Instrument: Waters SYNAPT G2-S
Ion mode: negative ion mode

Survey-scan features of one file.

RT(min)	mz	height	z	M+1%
8.05	1095.890	1.3e4	-	-
8.05	1034.729	1.2e4	-	-
8.05	1097.948	1.1e4	-	-
8.05	497.157	1.1e4	-	-
8.05	1166.756	9.9e3	-	-
8.05	1166.443	9.6e3	-	-
8.05	333.207	7.1e3	-	-
8.05	1036.843	7.0e3	-	-
8.05	1163.885	6.0e3	-	-
8.05	289.165	4.9e3	-	-
8.05	1097.238	4.5e3	-	-
8.07	1099.303	3.0e4	-	-
8.07	1167.947	2.7e4	2	122
8.07	710.304	2.4e4	1	39
8.07	1099.183	2.1e4	-	-
8.07	1098.891	2.0e4	1	62
8.07	449.182	1.8e4	-	-
8.07	557.261	1.7e4	-	-
8.07	1095.714	1.7e4	-	-
8.07	1167.822	1.7e4	1	70
8.07	1098.184	1.6e4	-	-
8.07	301.180	1.5e4	-	-
8.07	1034.841	1.5e4	-	-
8.07	1038.061	1.5e4	3	162
8.07	983.479	1.3e4	-	-
8.07	983.534	1.2e4	-	-
8.07	1035.004	1.2e4	-	-
8.07	982.633	1.1e4	-	-
8.07	1098.125	9.5e3	-	-
8.07	405.119	9.3e3	-	-
8.07	1097.891	8.8e3	-	-
8.07	1163.940	8.2e3	3	298
8.07	983.427	8.1e3	-	-
8.07	465.213	7.8e3	-	-
8.07	294.137	7.7e3	-	-
8.07	453.213	7.4e3	-	-
8.07	1166.321	7.3e3	2	171
8.07	980.322	7.3e3	-	-
8.07	114.712	7.1e3	-	-
8.07	1168.938	7.1e3	-	-
8.07	983.109	6.6e3	-	-
8.07	980.427	6.1e3	-	-
8.07	1097.471	5.8e3	-	-
8.07	1097.651	5.6e3	-	-
8.07	934.206	5.6e3	-	-
8.07	115.112	5.4e3	-	-
8.07	933.853	5.1e3	-	-
8.07	291.160	5.1e3	-	-
8.07	1097.713	5.1e3	-	-
8.07	358.133	4.8e3	-	-
8.07	498.243	4.1e3	-	-
8.07	299.164	3.8e3	-	-
8.08	1037.339	2.9e4	1	84
8.08	1167.634	2.9e4	2	139
8.08	1099.244	2.6e4	-	-
8.08	1037.282	2.5e4	3	110
8.08	1037.673	2.5e4	2	91
8.08	1098.831	2.4e4	1	74
8.08	1098.302	2.2e4	-	-
8.08	982.847	2.0e4	1	44
8.08	1167.759	1.9e4	-	-
8.08	669.278	1.9e4	-	-
8.08	983.638	1.9e4	-	-
8.08	1095.831	1.7e4	-	-
8.08	1167.884	1.7e4	1	52
8.08	317.176	1.7e4	-	-
8.08	982.898	1.7e4	1	47
8.08	982.692	1.6e4	1	79
8.08	982.795	1.6e4	1	59
8.08	982.741	1.5e4	1	67
8.08	1099.067	1.5e4	1	55
8.08	983.584	1.5e4	-	-
8.08	435.130	1.4e4	-	-
8.08	1099.006	1.3e4	1	56
8.08	982.954	1.3e4	-	-
8.08	1034.897	1.2e4	-	-
8.08	1095.944	1.1e4	-	-
8.08	1096.007	1.0e4	1	41
8.08	983.005	9.7e3	-	-
8.08	1038.006	9.5e3	3	261
8.08	1037.118	9.2e3	-	-
8.08	1036.730	8.7e3	2	188
8.08	497.204	8.3e3	-	-
8.08	933.651	8.2e3	-	-
8.08	1166.570	8.1e3	-	-
8.08	1097.767	8.1e3	-	-
8.08	1095.417	7.8e3	-	-
8.08	933.805	7.7e3	-	-
8.08	980.373	7.3e3	-	-
8.08	1034.619	7.3e3	3	163
8.08	933.756	7.3e3	2	77
8.08	1169.627	7.2e3	-	-
8.08	1166.197	7.0e3	2	169
8.08	555.246	6.7e3	-	-
8.08	1037.005	6.6e3	-	-
8.08	368.216	6.6e3	-	-
8.08	1097.830	6.4e3	-	-
8.08	303.196	6.1e3	-	-
8.08	114.758	6.1e3	-	-
8.08	934.405	6.0e3	-	-
